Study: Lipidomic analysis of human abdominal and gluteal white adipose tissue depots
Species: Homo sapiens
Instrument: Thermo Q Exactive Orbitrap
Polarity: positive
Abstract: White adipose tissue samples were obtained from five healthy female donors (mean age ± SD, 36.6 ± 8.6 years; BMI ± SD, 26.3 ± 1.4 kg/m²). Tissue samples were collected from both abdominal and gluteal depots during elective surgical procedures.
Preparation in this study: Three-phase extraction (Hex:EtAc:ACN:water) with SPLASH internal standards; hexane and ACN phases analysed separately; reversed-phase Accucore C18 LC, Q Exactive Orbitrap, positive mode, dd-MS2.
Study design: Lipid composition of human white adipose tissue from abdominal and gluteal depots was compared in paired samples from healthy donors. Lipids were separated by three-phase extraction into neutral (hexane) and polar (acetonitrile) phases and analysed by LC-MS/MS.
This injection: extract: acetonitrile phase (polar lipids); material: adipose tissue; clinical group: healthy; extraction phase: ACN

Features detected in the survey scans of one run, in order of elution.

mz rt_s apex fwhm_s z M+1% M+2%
383.2047 198 5.2e6 147 - - -
376.3192 198 1.4e6 11 - - -
399.3953 198 8.0e5 11 - - -
529.4001 201 2.5e7 11 1 29 5
526.4322 201 3.2e6 16 1 29 -
528.3940 201 1.6e6 11 - - -
372.3474 201 9.8e5 16 1 18 -
551.3820 201 9.7e5 16 - - -
399.1788 201 7.3e5 262 - - -
717.4087 203 1.3e7 11 1 47 -
352.3210 203 8.2e6 11 1 23 -
733.3820 203 4.8e6 8 1 47 -
482.4056 203 4.5e6 16 1 27 -
522.3562 203 3.7e6 13 1 29 -
374.3031 203 2.5e6 8 - - -
397.3790 203 1.9e6 13 - - -
430.3895 203 8.1e5 11 - - -
336.3110 203 7.8e5 13 - - -
712.4543 206 6.1e7 11 1 45 -
259.1692 206 7.6e6 11 - - -
740.4833 206 6.2e6 11 1 45 -
714.3671 206 1.7e6 8 - - -
350.3269 206 1.3e6 51 1 22 -
333.3003 206 9.4e5 48 1 17 -
719.3572 206 9.1e5 10 - - -
756.5207 206 8.1e5 13 1 71 -
714.4696 209 1.4e9 10 1 45 12
719.4237 209 1.6e8 10 1 43 11
742.4997 209 1.3e8 10 1 47 12
735.3976 209 6.1e7 13 1 47 15
473.1924 209 1.9e7 10 1 26 4
307.1289 209 1.6e7 10 1 17 -
728.4838 209 8.7e6 10 1 52 14
529.2550 209 8.3e6 8 1 32 -
585.3175 209 7.3e6 8 1 35 -
378.2494 209 1.4e6 249 1 17 -
325.1396 209 1.4e6 8 - - -
741.4040 209 1.1e6 10 1 64 -
363.1914 209 1.0e6 10 - - -
787.4113 209 1.0e6 10 1 45 -
